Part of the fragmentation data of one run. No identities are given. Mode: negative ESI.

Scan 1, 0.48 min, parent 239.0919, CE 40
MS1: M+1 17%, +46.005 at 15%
51.9142 9
57.0336 41
59.0128 10
62.9506 8
83.0128 12
86.0226 8
96.9591 10
139.0754 14
151.1124 13
195.1380 100
223.0291 13
239.0953 29

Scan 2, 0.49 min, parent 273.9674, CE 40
103.9702 7
126.9039 100
236.9007 7
273.9671 52

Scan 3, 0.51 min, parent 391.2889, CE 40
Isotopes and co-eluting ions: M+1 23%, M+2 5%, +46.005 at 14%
59.0126 100
61.9872 6
218.9798 6
301.7912 7

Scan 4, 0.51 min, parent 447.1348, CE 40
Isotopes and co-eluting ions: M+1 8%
59.0125 7
61.9872 7
69.9134 7
78.9581 31
149.0006 21
218.7607 6
374.4327 7
376.0863 7
447.1343 100

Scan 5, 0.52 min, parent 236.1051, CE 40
54.9319 9
125.1187 8
148.0517 17
177.0914 41
192.1155 27
236.1050 100

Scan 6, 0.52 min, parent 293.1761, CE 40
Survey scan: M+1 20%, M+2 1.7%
71.0127 8
96.9593 3
136.0887 4
177.0919 4
192.1153 10
193.1592 8
205.1234 8
220.1465 53
221.1544 100
221.1799 2
236.1053 72
249.1864 4
293.1769 18

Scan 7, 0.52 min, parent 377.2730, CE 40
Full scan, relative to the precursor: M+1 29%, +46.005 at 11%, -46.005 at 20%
50.2208 69
66.6591 78
79.5099 80
103.8143 81
112.4221 83
152.2598 78
168.2893 80
225.0862 88
245.1290 100

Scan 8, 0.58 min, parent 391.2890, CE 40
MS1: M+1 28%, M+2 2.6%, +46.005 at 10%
59.0126 100
301.7789 7
313.0689 4
384.8562 4

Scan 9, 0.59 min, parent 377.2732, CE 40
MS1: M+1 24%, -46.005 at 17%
50.0857 62
58.6515 47
60.3481 55
68.2562 58
69.4273 62
76.5679 54
87.3382 54
157.5367 60
205.5704 51
215.2165 60
301.7734 60
301.8059 100

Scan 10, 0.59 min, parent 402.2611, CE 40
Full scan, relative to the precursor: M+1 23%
59.1791 3
61.9871 100
75.9045 3
95.8490 5
180.3718 4
301.8050 5

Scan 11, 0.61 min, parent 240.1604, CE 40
55.5806 18
58.7293 18
118.0120 19
127.7958 21
196.1700 29
240.1614 100

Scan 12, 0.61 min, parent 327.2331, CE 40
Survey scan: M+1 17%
51.9814 75
171.1546 81
219.9781 84
294.1472 91
301.8032 100

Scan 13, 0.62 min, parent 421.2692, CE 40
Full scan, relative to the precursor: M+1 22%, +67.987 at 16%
52.9109 25
80.9158 33
98.9849 26
149.0381 28
214.1814 100
240.1580 34
301.7888 60
339.2652 99

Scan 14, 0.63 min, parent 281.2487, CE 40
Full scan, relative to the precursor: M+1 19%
281.2486 100

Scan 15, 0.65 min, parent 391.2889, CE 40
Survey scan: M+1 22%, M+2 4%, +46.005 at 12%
59.0125 100
107.5154 4
141.3573 4
188.8188 5
281.8640 4

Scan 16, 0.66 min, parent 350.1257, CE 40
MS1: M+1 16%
75.9031 11
96.9590 57
209.9615 10
265.1487 100
289.9306 9
301.7939 12

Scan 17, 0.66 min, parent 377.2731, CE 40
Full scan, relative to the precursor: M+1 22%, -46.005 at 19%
142.0657 42
201.0995 42
235.8229 36
301.7682 61
301.8058 100
366.7461 44

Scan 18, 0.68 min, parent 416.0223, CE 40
50.6372 12
56.9923 12
59.0126 100
59.1507 12
59.7358 13
65.2528 10
66.1515 10
113.1600 11
181.5096 13

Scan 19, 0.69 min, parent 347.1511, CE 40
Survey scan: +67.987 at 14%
78.1077 7
86.0251 9
96.9592 67
161.0632 7
163.9962 9
265.1484 100
301.8074 9

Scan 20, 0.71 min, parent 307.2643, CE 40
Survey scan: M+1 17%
73.9832 14
86.0289 19
89.0514 15
172.9892 16
307.2639 100

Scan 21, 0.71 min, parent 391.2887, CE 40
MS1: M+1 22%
52.8836 4
59.0125 100
61.1103 4
67.3955 4
81.9083 5
92.5623 4
110.3614 4
146.2464 4
184.7029 4
301.7802 9

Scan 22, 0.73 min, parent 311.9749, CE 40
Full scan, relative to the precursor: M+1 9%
64.9690 13
67.0742 15
84.9282 13
100.9950 13
123.8940 14
183.0108 16
183.0591 13
218.9879 22
301.8065 20
311.9742 100

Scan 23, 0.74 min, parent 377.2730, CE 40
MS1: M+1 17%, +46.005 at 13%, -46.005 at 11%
63.0367 76
66.9164 65
81.0074 66
94.0322 66
229.2143 66
301.7760 88
301.8084 100

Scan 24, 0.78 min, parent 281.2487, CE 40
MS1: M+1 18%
70.3107 1
281.2488 100

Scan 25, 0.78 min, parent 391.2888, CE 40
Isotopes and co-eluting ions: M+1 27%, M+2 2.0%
59.0125 100
72.9898 5
172.1412 4
181.1604 4
201.8248 5
301.8000 12
304.2345 5

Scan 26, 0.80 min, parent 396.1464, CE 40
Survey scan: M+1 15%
61.9871 16
183.0112 30
301.8038 8
311.1686 100
396.1482 10

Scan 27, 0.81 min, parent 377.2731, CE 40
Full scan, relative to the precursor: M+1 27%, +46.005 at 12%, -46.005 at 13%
301.7876 100
308.1010 43
328.6548 43
344.1111 43

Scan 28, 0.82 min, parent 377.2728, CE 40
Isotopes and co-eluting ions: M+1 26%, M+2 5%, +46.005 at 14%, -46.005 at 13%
128.0332 7
174.0685 6
183.0123 29
301.8065 6
311.1685 100

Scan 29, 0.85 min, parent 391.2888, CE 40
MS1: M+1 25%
59.0125 100
96.9595 4
138.8436 5
301.8028 8
309.1754 5

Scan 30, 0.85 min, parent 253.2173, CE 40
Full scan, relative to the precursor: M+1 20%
182.1149 2
253.2172 100

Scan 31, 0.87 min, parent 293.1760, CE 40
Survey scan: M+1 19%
54.9307 11
96.9589 19
136.0886 39
143.1651 12
162.1569 11
192.1154 32
193.1594 87
220.1469 48
221.1540 100
233.0920 10
236.1059 80
249.1861 28
293.1776 78

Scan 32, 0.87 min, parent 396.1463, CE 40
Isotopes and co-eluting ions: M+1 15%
61.9870 11
108.8425 10
183.0117 19
301.8083 12
311.1686 100

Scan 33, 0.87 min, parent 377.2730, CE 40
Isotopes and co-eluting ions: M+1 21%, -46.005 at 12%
97.0749 58
192.9547 56
301.7668 78
301.8011 100

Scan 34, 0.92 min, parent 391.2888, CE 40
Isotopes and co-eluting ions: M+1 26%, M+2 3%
51.9011 4
59.0125 100
301.7745 5
301.8103 4

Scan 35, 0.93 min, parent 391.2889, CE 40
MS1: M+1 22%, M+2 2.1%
59.0125 100
67.0146 16
264.1946 18
301.7969 37
367.6886 19

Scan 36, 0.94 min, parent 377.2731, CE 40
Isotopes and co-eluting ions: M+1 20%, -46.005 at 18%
53.7912 78
60.6060 86
61.7757 79
94.3934 79
221.9210 85
301.7827 100
323.0801 86

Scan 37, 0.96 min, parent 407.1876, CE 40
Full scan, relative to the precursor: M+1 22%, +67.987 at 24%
51.0116 6
51.9203 6
100.0838 8
174.9931 7
183.0117 30
278.1974 7
301.7844 11
325.1836 100
369.4061 6

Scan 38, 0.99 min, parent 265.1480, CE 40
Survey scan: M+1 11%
66.0015 9
73.9068 7
85.1208 7
96.9589 100
184.0493 7
265.1481 97

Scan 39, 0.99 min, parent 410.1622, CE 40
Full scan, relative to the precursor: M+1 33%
61.9872 8
74.9481 7
100.0746 9
102.9818 6
183.0118 35
301.7908 12
325.1841 100
394.6581 7
410.1617 12

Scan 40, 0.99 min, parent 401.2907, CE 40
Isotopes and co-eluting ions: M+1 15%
102.4341 64
105.2136 60
111.1267 74
170.9596 59
301.7956 100
375.4751 70

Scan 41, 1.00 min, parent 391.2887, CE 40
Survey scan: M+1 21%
59.0126 100
94.5206 5
106.3803 4
119.2326 4
119.9559 4
301.7894 10

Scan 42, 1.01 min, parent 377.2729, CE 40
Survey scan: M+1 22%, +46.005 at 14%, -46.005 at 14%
53.4227 76
85.4191 79
94.1149 100
119.6444 93
160.7382 86
189.4059 86
217.3071 89
352.6196 98

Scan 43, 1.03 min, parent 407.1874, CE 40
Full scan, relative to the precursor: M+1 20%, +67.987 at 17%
60.9399 5
76.9037 5
113.8819 6
150.1222 5
155.9199 5
183.0121 25
301.7880 7
325.1841 100
345.3750 5
391.7210 6

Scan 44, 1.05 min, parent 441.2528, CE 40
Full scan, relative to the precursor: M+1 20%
50.9483 9
96.9587 59
98.0303 9
260.2257 11
441.2524 100

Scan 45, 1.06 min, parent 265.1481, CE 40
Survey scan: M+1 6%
59.0123 6
66.8798 7
96.9590 99
181.8118 8
187.1522 7
265.1477 100

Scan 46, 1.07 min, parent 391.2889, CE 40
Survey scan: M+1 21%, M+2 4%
59.0126 100
70.6905 4
95.2555 4
134.1216 4
301.7887 9

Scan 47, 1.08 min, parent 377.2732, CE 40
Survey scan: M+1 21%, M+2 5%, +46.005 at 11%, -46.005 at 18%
75.0925 55
162.9957 53
222.7598 65
301.7858 100

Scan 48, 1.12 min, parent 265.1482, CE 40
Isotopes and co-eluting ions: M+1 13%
88.6693 6
96.9589 100
144.7807 6
259.1114 6
265.1483 94

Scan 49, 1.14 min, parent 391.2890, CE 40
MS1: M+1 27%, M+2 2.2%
50.9842 3
59.0125 100
301.7814 9
367.7778 4

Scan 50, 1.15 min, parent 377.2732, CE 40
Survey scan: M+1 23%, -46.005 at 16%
76.9064 38
111.1301 39
149.1128 37
149.1893 37
233.1612 38
301.7876 100

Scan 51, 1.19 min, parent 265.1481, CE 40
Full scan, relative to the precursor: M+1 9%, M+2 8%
69.0157 5
96.9589 96
221.0226 6
265.1480 100

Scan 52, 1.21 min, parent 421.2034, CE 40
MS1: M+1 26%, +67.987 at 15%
65.9314 6
140.9134 7
174.9915 8
183.0117 23
246.2403 8
301.7801 10
339.2007 100
376.4317 7
386.1487 7
398.0446 8

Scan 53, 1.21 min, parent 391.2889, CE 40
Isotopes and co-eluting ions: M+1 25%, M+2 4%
59.0125 100
62.8457 3
64.2396 3
74.7413 3
77.1876 3
92.5049 3
108.2956 3
301.7942 8
372.5520 3

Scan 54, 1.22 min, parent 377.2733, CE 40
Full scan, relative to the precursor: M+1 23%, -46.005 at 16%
59.1240 48
301.7934 100
329.6995 50
340.4265 51

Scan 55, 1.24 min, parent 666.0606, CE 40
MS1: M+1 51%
84.0176 12
293.2825 15
301.7829 20
303.2402 18
466.3246 20
666.0626 100

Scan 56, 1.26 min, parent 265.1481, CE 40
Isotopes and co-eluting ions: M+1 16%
55.6576 8
96.9589 100
113.5925 6
152.4291 6
164.0486 7
183.3359 7
244.4584 7
245.6511 7
265.1479 94

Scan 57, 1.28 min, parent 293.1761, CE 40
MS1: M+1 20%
96.9592 40
108.9476 9
136.0887 43
192.1152 38
193.1597 75
220.1467 62
221.1543 100
236.1045 66
249.1842 24
269.9851 10
274.8821 13
293.1773 76

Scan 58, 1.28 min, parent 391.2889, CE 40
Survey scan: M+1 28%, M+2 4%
59.0125 100
59.9126 3
72.9324 3
301.7741 3
301.8055 5
303.2583 3

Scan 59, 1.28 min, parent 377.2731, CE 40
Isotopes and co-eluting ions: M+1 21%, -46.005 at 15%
80.8278 47
89.4294 57
93.9113 53
109.7758 52
121.3059 74
138.7829 53
206.2646 66
301.7780 100
315.5517 54
366.6109 54

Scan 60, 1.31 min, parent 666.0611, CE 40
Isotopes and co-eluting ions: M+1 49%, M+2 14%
57.0535 3
70.0279 3
99.9251 6
184.0400 15
221.0615 3
255.1125 3
301.7859 9
392.0639 3
443.8585 4
450.1975 4
666.0607 100

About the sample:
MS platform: Thermo Q Exactive HF hybrid Orbitrap
This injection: run type: blank
Project: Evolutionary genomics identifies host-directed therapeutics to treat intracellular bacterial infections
